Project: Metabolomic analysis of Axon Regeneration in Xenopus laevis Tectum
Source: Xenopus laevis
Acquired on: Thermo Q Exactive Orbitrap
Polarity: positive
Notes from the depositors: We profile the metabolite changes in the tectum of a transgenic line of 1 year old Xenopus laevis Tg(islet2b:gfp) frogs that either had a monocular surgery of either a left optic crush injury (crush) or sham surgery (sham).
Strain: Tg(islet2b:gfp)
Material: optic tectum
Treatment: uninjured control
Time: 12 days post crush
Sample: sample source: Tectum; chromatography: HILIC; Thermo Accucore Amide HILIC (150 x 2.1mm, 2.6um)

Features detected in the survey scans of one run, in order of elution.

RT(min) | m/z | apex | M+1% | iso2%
0.97 | 593.3643 | 2.8e5 | - | -
0.97 | 202.1796 | 2.7e5 | - | -
0.97 | 525.2866 | 2.7e5 | - | -
0.97 | 302.2833 | 2.7e5 | - | -
0.97 | 698.5333 | 2.7e5 | - | -
0.97 | 270.3146 | 2.7e5 | - | -
0.97 | 209.0737 | 2.6e5 | - | -
0.97 | 752.5129 | 2.6e5 | - | -
0.97 | 608.3831 | 2.6e5 | - | -
0.97 | 376.2580 | 2.6e5 | - | -
0.97 | 331.2080 | 2.6e5 | - | -
0.97 | 405.2600 | 2.5e5 | - | -
0.97 | 713.4423 | 2.5e5 | - | -
0.97 | 679.4371 | 2.5e5 | - | -
0.97 | 231.1266 | 2.4e5 | - | -
0.97 | 277.0820 | 2.4e5 | - | -
0.97 | 91.0544 | 2.4e5 | - | -
0.97 | 352.3046 | 2.4e5 | - | -
0.97 | 387.0859 | 2.3e5 | - | -
0.97 | 591.4057 | 2.3e5 | - | -
0.97 | 158.1536 | 2.3e5 | - | -
0.97 | 616.4612 | 2.3e5 | - | -
0.97 | 721.3476 | 2.3e5 | - | -
0.97 | 312.3615 | 2.3e5 | - | -
0.97 | 496.4191 | 2.2e5 | - | -
0.97 | 368.4239 | 2.2e5 | - | -
0.97 | 708.5090 | 2.2e5 | - | -
0.97 | 265.0786 | 2.2e5 | - | -
0.97 | 127.1228 | 2.2e5 | - | -
0.97 | 603.3207 | 2.1e5 | - | -
0.97 | 258.2783 | 2.1e5 | - | -
0.97 | 680.4780 | 2.1e5 | - | -
0.97 | 249.1048 | 2.1e5 | - | -
0.97 | 357.2597 | 2.1e5 | - | -
0.97 | 339.1514 | 2.1e5 | - | -
0.97 | 444.3070 | 2.1e5 | - | -
0.97 | 634.4498 | 2.1e5 | - | -
0.97 | 245.1100 | 2.1e5 | - | -
0.97 | 156.0417 | 2.0e5 | - | -
0.97 | 786.4743 | 2.0e5 | - | -
0.97 | 703.3770 | 2.0e5 | - | -
0.97 | 546.3981 | 2.0e5 | - | -
0.97 | 114.1277 | 1.9e5 | - | -
0.97 | 577.3900 | 1.9e5 | - | -
0.97 | 367.1035 | 1.9e5 | - | -
0.97 | 415.2101 | 1.9e5 | - | -
0.97 | 637.3901 | 1.9e5 | - | -
0.97 | 678.4764 | 1.9e5 | - | -
0.97 | 252.1434 | 1.9e5 | - | -
0.97 | 297.1048 | 1.9e5 | - | -
0.97 | 617.3218 | 1.9e5 | - | -
0.97 | 212.1486 | 1.9e5 | - | -
0.97 | 457.3484 | 1.9e5 | - | -
0.97 | 405.0520 | 1.8e5 | - | -
0.97 | 485.2441 | 1.8e5 | - | -
0.97 | 182.1898 | 1.8e5 | - | -
0.97 | 590.4240 | 1.8e5 | - | -
0.97 | 240.9663 | 1.8e5 | - | -
0.97 | 422.3824 | 1.8e5 | - | -
0.97 | 569.3127 | 1.8e5 | - | -
0.97 | 281.1097 | 1.8e5 | - | -
0.97 | 71.0820 | 1.7e5 | - | -
0.97 | 200.2003 | 1.7e5 | - | -
0.97 | 272.2939 | 1.7e5 | - | -
0.97 | 527.3098 | 1.7e5 | - | -
0.97 | 649.4475 | 1.7e5 | - | -
0.97 | 452.3930 | 1.7e5 | - | -
0.97 | 439.2207 | 1.7e5 | - | -
0.97 | 206.1018 | 1.7e5 | - | -
0.97 | 283.1251 | 1.7e5 | - | -
0.97 | 269.1098 | 1.6e5 | - | -
0.97 | 206.0764 | 1.6e5 | - | -
0.97 | 400.3047 | 1.6e5 | - | -
0.97 | 540.4452 | 1.6e5 | - | -
0.97 | 106.0864 | 1.6e5 | - | -
0.97 | 501.3743 | 1.6e5 | - | -
0.97 | 466.4086 | 1.6e5 | - | -
0.97 | 280.2992 | 1.5e5 | - | -
0.97 | 663.4629 | 1.5e5 | - | -
0.97 | 545.4004 | 1.5e5 | - | -
0.97 | 434.2651 | 1.5e5 | - | -
0.97 | 507.3280 | 1.5e5 | - | -
0.97 | 526.3569 | 1.5e5 | - | -
0.97 | 721.5041 | 1.5e5 | - | -
0.97 | 414.3353 | 1.5e5 | - | -
0.97 | 130.1588 | 1.4e5 | - | -
0.97 | 652.4089 | 1.4e5 | - | -
1.04 | 118.1225 | 8.5e5 | - | -
1.04 | 479.3575 | 5.4e5 | - | -
1.04 | 365.1559 | 4.8e5 | - | -
1.04 | 429.3171 | 4.0e5 | - | -
1.04 | 415.3014 | 3.7e5 | - | -
1.04 | 516.2937 | 3.1e5 | - | -
1.04 | 518.3092 | 2.9e5 | - | -
1.04 | 173.1068 | 2.9e5 | - | -
1.04 | 461.3469 | 2.5e5 | - | -
1.04 | 519.3275 | 2.0e5 | - | -
1.04 | 591.3847 | 2.0e5 | - | -
1.04 | 469.3913 | 1.6e5 | - | -
1.04 | 607.3797 | 1.3e5 | - | -
1.04 | 331.2155 | 9.6e4 | - | -
1.04 | 790.5853 | 8.3e4 | - | -
1.06 | 79.9901 | 5.1e5 | - | -
1.08 | 83.0607 | 8.4e5 | - | -
1.08 | 453.1657 | 5.2e5 | - | -
1.08 | 342.3354 | 3.2e5 | - | -
1.08 | 437.1919 | 3.0e5 | - | -
1.08 | 547.3586 | 2.2e5 | - | -
1.08 | 533.3432 | 1.7e5 | - | -
1.08 | 414.2139 | 1.7e5 | - | -
1.08 | 220.0790 | 9.2e4 | - | -
1.08 | 239.1234 | 8.7e4 | - | -
1.08 | 228.1951 | 8.1e4 | - | -
1.11 | 630.4764 | 2.3e5 | - | -
1.11 | 660.4866 | 1.1e5 | - | -
1.11 | 529.4122 | 9.6e4 | - | -
1.11 | 573.4378 | 8.5e4 | - | -
1.11 | 472.3098 | 8.1e4 | - | -
1.15 | 282.3147 | 9.3e5 | - | -
1.15 | 118.1226 | 8.9e5 | - | -
1.15 | 203.1749 | 8.0e5 | - | -
1.15 | 365.1561 | 4.9e5 | - | -
1.15 | 119.1178 | 4.7e5 | - | -
1.15 | 342.3356 | 4.6e5 | - | -
1.15 | 95.0607 | 4.4e5 | - | -
1.15 | 132.1017 | 3.9e5 | - | -
1.15 | 116.1070 | 3.8e5 | - | -
1.15 | 553.3120 | 3.8e5 | - | -
1.15 | 118.0862 | 3.8e5 | - | -
1.15 | 132.0029 | 3.6e5 | - | -
1.15 | 597.3379 | 3.5e5 | 35 | -
1.15 | 398.2401 | 3.5e5 | - | -
1.15 | 144.9818 | 3.2e5 | - | -
1.15 | 641.3643 | 2.8e5 | - | -
1.15 | 340.3199 | 2.6e5 | - | -
1.15 | 587.2729 | 2.6e5 | - | -
1.15 | 277.1039 | 2.4e5 | - | -
1.15 | 155.1440 | 2.3e5 | - | -
1.15 | 685.3902 | 2.3e5 | - | -
1.15 | 477.3421 | 2.2e5 | - | -
1.15 | 675.3252 | 2.2e5 | 44 | -
1.15 | 296.2937 | 2.2e5 | - | -
1.15 | 121.9743 | 2.0e5 | - | -
1.15 | 543.2469 | 2.0e5 | - | -
1.15 | 153.1382 | 2.0e5 | - | -
1.15 | 273.1663 | 1.9e5 | - | -
1.15 | 497.2341 | 1.7e5 | - | -
1.15 | 489.3174 | 1.5e5 | - | -
1.15 | 505.3119 | 1.3e5 | - | -
1.15 | 621.3954 | 1.3e5 | - | -
1.15 | 129.1384 | 1.2e5 | - | -
1.15 | 385.2911 | 1.2e5 | - | -
1.15 | 635.4110 | 1.2e5 | - | -
1.15 | 331.2080 | 9.6e4 | - | -
1.15 | 461.2858 | 9.3e4 | - | -
1.15 | 330.3143 | 8.9e4 | - | -
1.15 | 545.2438 | 7.6e4 | - | -
1.16 | 432.2792 | 1.0e6 | 22 | -
1.16 | 353.1441 | 1.0e6 | 36 | -
1.16 | 261.1300 | 1.0e6 | 16 | -
1.16 | 620.4346 | 1.0e6 | 32 | -
1.16 | 233.2005 | 9.5e5 | 19 | -
1.16 | 263.0880 | 9.2e5 | 19 | -
1.16 | 482.4036 | 9.0e5 | 26 | -
1.16 | 610.3696 | 9.0e5 | 34 | 26
1.16 | 476.3050 | 8.8e5 | 16 | -
1.16 | 566.3436 | 8.7e5 | 29 | 32
1.16 | 125.1072 | 8.4e5 | - | -
1.16 | 349.1821 | 8.4e5 | 14 | -
1.16 | 526.4295 | 8.2e5 | - | -
1.16 | 654.3957 | 7.9e5 | 36 | 21
1.16 | 346.3093 | 7.7e5 | 20 | -
1.16 | 498.3983 | 7.5e5 | - | -
1.16 | 139.1226 | 7.2e5 | - | -
1.16 | 468.3880 | 7.2e5 | - | -
1.16 | 123.0551 | 7.2e5 | - | -
1.16 | 570.4556 | 7.0e5 | - | -
1.16 | 393.2081 | 7.0e5 | 15 | -
1.16 | 429.3713 | 6.8e5 | 30 | -
1.16 | 488.3561 | 6.7e5 | 34 | -
1.16 | 438.3774 | 6.4e5 | 28 | -
1.16 | 217.1040 | 6.2e5 | - | -
1.16 | 454.3722 | 6.1e5 | 24 | -
1.16 | 522.3176 | 5.8e5 | 34 | 37
1.16 | 87.1001 | 5.8e5 | - | -
1.16 | 664.4606 | 5.7e5 | 45 | -
1.16 | 528.4089 | 5.7e5 | - | -
1.16 | 100.1123 | 5.6e5 | - | -
1.16 | 484.3826 | 5.6e5 | 31 | -
1.16 | 299.1202 | 5.6e5 | - | -
1.16 | 220.0897 | 5.5e5 | - | -
1.16 | 698.4217 | 5.4e5 | 31 | 31
1.16 | 337.1452 | 5.4e5 | 16 | -
1.16 | 520.3310 | 5.4e5 | 27 | -
1.16 | 196.2054 | 5.4e5 | - | -
1.16 | 493.3119 | 5.3e5 | 22 | -
1.16 | 81.0452 | 5.1e5 | - | -
1.16 | 473.3434 | 5.1e5 | - | -
1.16 | 424.3617 | 5.1e5 | - | -
1.16 | 440.3567 | 5.1e5 | 28 | -
1.16 | 179.0632 | 5.0e5 | - | -
1.16 | 212.1486 | 5.0e5 | - | -
1.16 | 228.2679 | 4.9e5 | 20 | -
1.16 | 444.3301 | 4.9e5 | - | -
1.16 | 318.2782 | 4.9e5 | - | -
1.16 | 219.0944 | 4.8e5 | - | -
1.16 | 443.3327 | 4.8e5 | - | -
1.16 | 321.1300 | 4.7e5 | - | -
1.16 | 394.3514 | 4.7e5 | - | -
1.16 | 326.3771 | 4.6e5 | - | -
1.16 | 399.2492 | 4.6e5 | - | -
1.16 | 537.3380 | 4.4e5 | - | -
1.16 | 459.3275 | 4.4e5 | 30 | -
1.16 | 410.3462 | 4.3e5 | 30 | -
1.16 | 396.3307 | 4.3e5 | - | -
1.16 | 324.1500 | 4.3e5 | - | -
1.16 | 208.1173 | 4.2e5 | - | -
1.16 | 327.0722 | 4.2e5 | - | -
1.16 | 437.2342 | 4.1e5 | - | -
1.16 | 478.2915 | 3.9e5 | 31 | 28
1.16 | 182.1898 | 3.8e5 | - | -
1.16 | 141.1382 | 3.8e5 | - | -
1.16 | 708.4868 | 3.7e5 | - | -
1.16 | 123.0790 | 3.6e5 | - | -
1.16 | 277.1132 | 3.6e5 | - | -
1.16 | 111.0917 | 3.5e5 | - | -
1.16 | 313.3202 | 3.5e5 | - | -
1.16 | 328.2318 | 3.5e5 | - | -
1.16 | 527.2729 | 3.5e5 | 22 | 33
1.16 | 564.3571 | 3.4e5 | 25 | -
1.16 | 658.5077 | 3.3e5 | 37 | -
1.16 | 320.2882 | 3.3e5 | - | -
1.16 | 631.2991 | 3.2e5 | - | -
1.16 | 380.3357 | 3.2e5 | - | -
1.16 | 366.3202 | 3.0e5 | - | -
1.16 | 453.2081 | 3.0e5 | - | -
1.16 | 314.3042 | 3.0e5 | - | -
1.16 | 659.5810 | 3.0e5 | - | -
1.16 | 481.2602 | 2.9e5 | - | -
1.16 | 285.2891 | 2.9e5 | - | -
1.16 | 752.5129 | 2.8e5 | 44 | -
1.16 | 195.1222 | 2.8e5 | - | -
1.16 | 547.2781 | 2.8e5 | - | -
1.16 | 867.5224 | 2.7e5 | - | -
1.16 | 348.3249 | 2.7e5 | - | -
1.16 | 271.2735 | 2.7e5 | - | -
1.16 | 616.4609 | 2.6e5 | 31 | -
1.16 | 615.4851 | 2.6e5 | - | -
1.16 | 258.2782 | 2.6e5 | - | -
1.16 | 312.2886 | 2.6e5 | - | -
1.16 | 702.5337 | 2.5e5 | - | -
1.16 | 320.2937 | 2.5e5 | - | -
1.16 | 688.5186 | 2.4e5 | - | -
1.16 | 509.2860 | 2.4e5 | - | -
1.16 | 557.4433 | 2.4e5 | - | -
1.16 | 571.2989 | 2.4e5 | - | -
1.16 | 449.2860 | 2.3e5 | - | -
1.16 | 615.3251 | 2.3e5 | - | -
1.16 | 742.4475 | 2.3e5 | 56 | -
1.16 | 202.1795 | 2.3e5 | - | -
1.16 | 242.2834 | 2.3e5 | - | -
1.16 | 401.2860 | 2.2e5 | - | -
1.16 | 400.3043 | 2.2e5 | - | -
1.16 | 513.4174 | 2.2e5 | - | -
1.16 | 483.2468 | 2.2e5 | - | -
1.16 | 384.2578 | 2.2e5 | - | -
1.16 | 231.1266 | 2.1e5 | - | -
1.16 | 87.0920 | 2.1e5 | - | -
1.16 | 449.3471 | 2.0e5 | - | -
1.16 | 428.2839 | 2.0e5 | - | -
1.16 | 240.1798 | 2.0e5 | - | -
1.16 | 299.3048 | 2.0e5 | - | -
1.16 | 543.4279 | 2.0e5 | - | -
1.16 | 444.3071 | 2.0e5 | - | -
1.16 | 719.3511 | 2.0e5 | - | -
1.16 | 540.4238 | 2.0e5 | - | -
1.16 | 601.4698 | 2.0e5 | - | -
1.16 | 786.4743 | 2.0e5 | - | -
1.16 | 173.1069 | 1.9e5 | - | -
1.16 | 368.4239 | 1.9e5 | - | -
1.16 | 268.2109 | 1.9e5 | - | -
1.16 | 239.1481 | 1.9e5 | - | -
1.16 | 270.3146 | 1.9e5 | - | -
1.16 | 708.5088 | 1.9e5 | 50 | -
1.16 | 796.5389 | 1.9e5 | - | -
1.16 | 387.0857 | 1.9e5 | - | -
1.16 | 659.3510 | 1.8e5 | - | -
1.16 | 399.3068 | 1.8e5 | - | -
1.16 | 101.1075 | 1.8e5 | - | -
1.16 | 680.4780 | 1.7e5 | - | -
1.16 | 669.4160 | 1.7e5 | - | -
1.16 | 243.1548 | 1.7e5 | - | -
1.16 | 674.5028 | 1.7e5 | - | -
1.16 | 97.0763 | 1.6e5 | - | -
1.16 | 634.4501 | 1.6e5 | - | -
1.16 | 608.3829 | 1.6e5 | - | -
1.16 | 371.0909 | 1.6e5 | - | -
1.16 | 114.1277 | 1.6e5 | - | -
1.16 | 452.3930 | 1.5e5 | - | -
1.16 | 195.1486 | 1.5e5 | - | -
1.16 | 106.0864 | 1.5e5 | - | -
1.16 | 472.3616 | 1.5e5 | - | -
1.16 | 732.5438 | 1.5e5 | - | -
1.16 | 402.1684 | 1.5e5 | - | -
1.16 | 434.2653 | 1.4e5 | - | -
1.16 | 546.3979 | 1.4e5 | - | -
1.16 | 148.0964 | 1.4e5 | - | -
1.16 | 703.3766 | 1.4e5 | - | -
1.16 | 577.3897 | 1.4e5 | - | -
1.16 | 603.3206 | 1.4e5 | - | -
1.16 | 280.1899 | 1.4e5 | - | -
1.16 | 408.3667 | 1.4e5 | - | -
1.16 | 713.4418 | 1.4e5 | - | -
1.16 | 699.5360 | 1.4e5 | - | -
1.16 | 746.5595 | 1.4e5 | - | -
1.16 | 352.1810 | 1.4e5 | - | -
1.16 | 158.1536 | 1.4e5 | - | -
1.16 | 81.9882 | 1.3e5 | - | -
1.16 | 587.4535 | 1.3e5 | - | -
1.16 | 338.2597 | 1.3e5 | - | -
1.16 | 772.6115 | 1.3e5 | - | -
1.16 | 206.0783 | 1.3e5 | - | -
1.16 | 645.4952 | 1.3e5 | - | -
1.16 | 91.0544 | 1.3e5 | - | -
1.16 | 277.0821 | 1.3e5 | - | -
1.16 | 652.4095 | 1.3e5 | - | -
1.16 | 577.3695 | 1.3e5 | - | -
1.16 | 573.2955 | 1.2e5 | - | -
1.16 | 458.1430 | 1.2e5 | - | -
1.16 | 474.2899 | 1.2e5 | - | -
1.16 | 457.3021 | 1.2e5 | - | -
1.16 | 540.4450 | 1.2e5 | - | -
1.16 | 416.2840 | 1.2e5 | - | -
1.16 | 475.3627 | 1.2e5 | - | -
1.16 | 350.3252 | 1.2e5 | - | -
1.16 | 439.2206 | 1.1e5 | - | -
1.16 | 270.1901 | 1.1e5 | - | -
1.16 | 130.1588 | 1.1e5 | - | -
1.16 | 718.5279 | 1.1e5 | - | -
1.16 | 334.2860 | 1.1e5 | - | -
1.16 | 628.4968 | 1.1e5 | - | -
1.16 | 228.2316 | 1.1e5 | - | -
1.16 | 452.3200 | 1.0e5 | - | -
1.16 | 582.3672 | 9.7e4 | - | -
1.16 | 704.5127 | 9.6e4 | - | -
1.16 | 466.4085 | 9.6e4 | - | -
1.16 | 810.5537 | 9.6e4 | - | -
1.16 | 631.4796 | 9.5e4 | - | -
1.16 | 506.3226 | 9.4e4 | - | -
1.16 | 197.0938 | 9.3e4 | - | -
1.16 | 367.1032 | 9.3e4 | - | -
1.16 | 860.6625 | 9.3e4 | - | -
1.16 | 510.4346 | 9.1e4 | - | -
1.16 | 368.2879 | 9.1e4 | - | -
1.16 | 584.4709 | 9.1e4 | - | -
1.16 | 540.4084 | 9.1e4 | - | -
1.16 | 747.4025 | 9.0e4 | - | -
1.16 | 340.2317 | 8.7e4 | - | -
1.16 | 766.5277 | 8.5e4 | - | -
1.16 | 568.4549 | 8.3e4 | - | -
1.16 | 749.3956 | 8.0e4 | - | -
1.16 | 757.4673 | 8.0e4 | - | -
1.16 | 405.0519 | 7.9e4 | - | -
1.16 | 372.2578 | 7.9e4 | - | -
1.16 | 516.3878 | 7.7e4 | - | -
1.16 | 308.2419 | 7.7e4 | - | -
1.16 | 548.3619 | 7.6e4 | - | -
1.30 | 133.0757 | 8.4e5 | 8 | -
1.30 | 83.0607 | 7.3e5 | - | -
1.30 | 203.1748 | 4.3e5 | - | -
1.30 | 88.1124 | 4.1e5 | - | -
1.30 | 342.3354 | 2.6e5 | - | -
1.30 | 132.1016 | 2.0e5 | - | -
1.30 | 553.3116 | 1.9e5 | - | -
1.30 | 398.2399 | 1.4e5 | - | -
1.30 | 306.1593 | 1.3e5 | - | -
1.30 | 284.3216 | 1.3e5 | - | -
1.30 | 479.3574 | 1.2e5 | - | -
1.30 | 173.1068 | 1.0e5 | - | -
1.30 | 429.3170 | 9.5e4 | - | -
1.32 | 102.1278 | 2.2e5 | - | -
1.32 | 489.3598 | 1.1e5 | - | -
1.41 | 83.0608 | 1.0e6 | - | -
1.41 | 305.1559 | 9.7e5 | - | -
1.41 | 256.1745 | 9.4e5 | 13 | -
1.41 | 300.3250 | 8.8e5 | 20 | -
1.41 | 79.9901 | 6.6e5 | - | -
1.41 | 349.1820 | 5.4e5 | 12 | -
1.41 | 206.0821 | 4.5e5 | - | -
1.41 | 421.3158 | 4.3e5 | 23 | -
1.41 | 321.1299 | 4.2e5 | 14 | -
1.41 | 257.3023 | 4.1e5 | - | -
1.41 | 460.2675 | 3.5e5 | - | -
1.41 | 212.1485 | 3.4e5 | 13 | -
1.41 | 228.2679 | 3.0e5 | 17 | -
1.41 | 324.1500 | 2.9e5 | - | -
1.41 | 239.1481 | 2.8e5 | - | -
1.41 | 220.0896 | 2.6e5 | - | -
1.41 | 277.1131 | 2.3e5 | - | -
1.41 | 328.2317 | 2.3e5 | 22 | -
